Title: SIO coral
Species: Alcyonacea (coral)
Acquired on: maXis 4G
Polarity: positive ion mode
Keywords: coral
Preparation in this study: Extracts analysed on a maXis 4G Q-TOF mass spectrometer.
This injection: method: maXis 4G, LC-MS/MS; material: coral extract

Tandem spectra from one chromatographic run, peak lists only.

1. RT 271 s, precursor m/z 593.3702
dominant (30-100%): 309.202; 343.178
intermediate (10-30%): 235.129; 325.170; 310.204; 121.062
minor (0-10%): 275.111; 231.090; 291.166; 311.208; 341.136; 239.095; 407.237; 137.062; 105.071; 281.288; 331.186; 122.061; 236.140; 590.425; 257.097; 508.288; 201.150; 209.109; 335.108; 507.292; 140.051; 305.111

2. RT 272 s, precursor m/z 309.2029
dominant (30-100%): 235.131; 309.201
intermediate (10-30%): 236.132
minor (0-10%): 250.219; 268.228; 209.086; 251.199; 182.146; 167.066; 275.204; 293.208; 165.091; 105.069; 121.061; 235.214

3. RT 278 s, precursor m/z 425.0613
dominant (30-100%): 140.053; 407.048; 409.046
intermediate (10-30%): 408.056; 425.059; 270.002; 160.079; 371.073; 178.071; 410.057; 155.075; 98.005; 154.045; 138.036; 166.069
minor (0-10%): 390.215; 95.050; 126.021; 232.122; 115.033; 124.976; 222.093; 115.056; 141.040; 183.064; 112.024; 251.204; 157.079

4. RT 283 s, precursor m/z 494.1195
dominant (30-100%): 143.063; 187.978; 189.976
intermediate (10-30%): 494.114; 352.065; 171.113; 152.005; 355.063; 144.068; 354.062
minor (0-10%): 324.061; 430.095; 154.003; 143.036; 353.071; 112.024; 238.227; 116.025; 311.266; 326.063; 153.004

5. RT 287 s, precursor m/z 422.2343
dominant (30-100%): 407.051; 140.053
intermediate (10-30%): 268.005; 98.006; 408.057; 141.059; 99.016
minor (0-10%): 220.080; 125.029; 126.035; 237.105; 158.032; 122.059; 197.028; 233.013; 105.071; 268.993; 112.024; 240.994; 157.078; 122.975; 388.233; 107.085; 150.095; 196.056; 143.021; 251.205; 124.062

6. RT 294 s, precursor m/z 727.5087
dominant (30-100%): 727.510
minor (0-10%): 387.198; 397.180; 362.202; 316.164; 375.235; 516.340; 451.257; 478.339; 595.373; 470.334; 250.181; 709.462; 222.179; 376.235; 437.276; 314.164; 526.268; 176.114; 317.140; 341.160; 388.205; 572.112; 398.188; 725.268; 725.473; 234.133; 252.162

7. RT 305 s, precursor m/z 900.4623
dominant (30-100%): 839.468; 840.469
intermediate (10-30%): 460.719; 461.219; 460.220; 839.384
minor (0-10%): 428.226; 841.471; 418.250; 839.662; 460.170; 812.445; 428.720; 754.413

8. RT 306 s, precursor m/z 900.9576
dominant (30-100%): 839.464; 840.474
intermediate (10-30%): 428.217; 460.216
minor (0-10%): 900.965; 460.718; 428.728; 451.216; 839.326; 841.479; 442.209; 508.284; 468.705; 532.156; 654.363; 482.271; 844.418; 156.086; 430.727; 436.268; 888.457; 462.219; 839.634; 570.295; 784.446

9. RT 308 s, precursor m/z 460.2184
dominant (30-100%): 460.219; 140.053
intermediate (10-30%): 428.220; 428.721; 425.062; 134.097
minor (0-10%): 183.061; 364.176; 427.058; 141.053; 157.081; 191.123; 373.186; 177.107; 320.139; 429.717; 451.202; 301.158; 313.145; 364.669; 256.947; 229.092; 329.659; 371.699; 429.228; 307.151; 231.083; 273.145

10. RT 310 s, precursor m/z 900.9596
dominant (30-100%): 839.468; 840.472; 460.219
intermediate (10-30%): 428.218; 460.720; 900.952; 461.220
minor (0-10%): 428.721; 841.472; 461.716; 429.223; 414.706; 451.718; 770.385; 462.225; 812.445; 769.391; 452.736; 712.424; 839.127; 462.705; 430.251; 452.296; 514.142; 813.203; 844.818; 412.240; 754.425

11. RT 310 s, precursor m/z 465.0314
dominant (30-100%): 140.052
intermediate (10-30%): 409.044; 427.060; 141.056
minor (0-10%): 134.097; 428.058; 465.035; 157.081; 436.203; 462.218; 453.730; 429.064; 453.232; 183.058; 279.113; 125.028; 425.064; 398.170; 429.729; 268.120; 126.081; 167.084; 96.047; 98.007; 430.217; 155.062; 391.102; 431.051

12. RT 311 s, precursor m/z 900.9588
dominant (30-100%): 839.468; 840.471; 460.217; 428.217; 460.719
intermediate (10-30%): 900.954; 461.219; 428.721
minor (0-10%): 841.470; 429.219; 462.717; 451.208; 461.724; 840.343; 812.449; 429.712; 769.387; 842.475; 770.430; 442.211; 415.205; 813.450; 771.389; 336.660; 411.076; 414.710; 462.211; 839.205
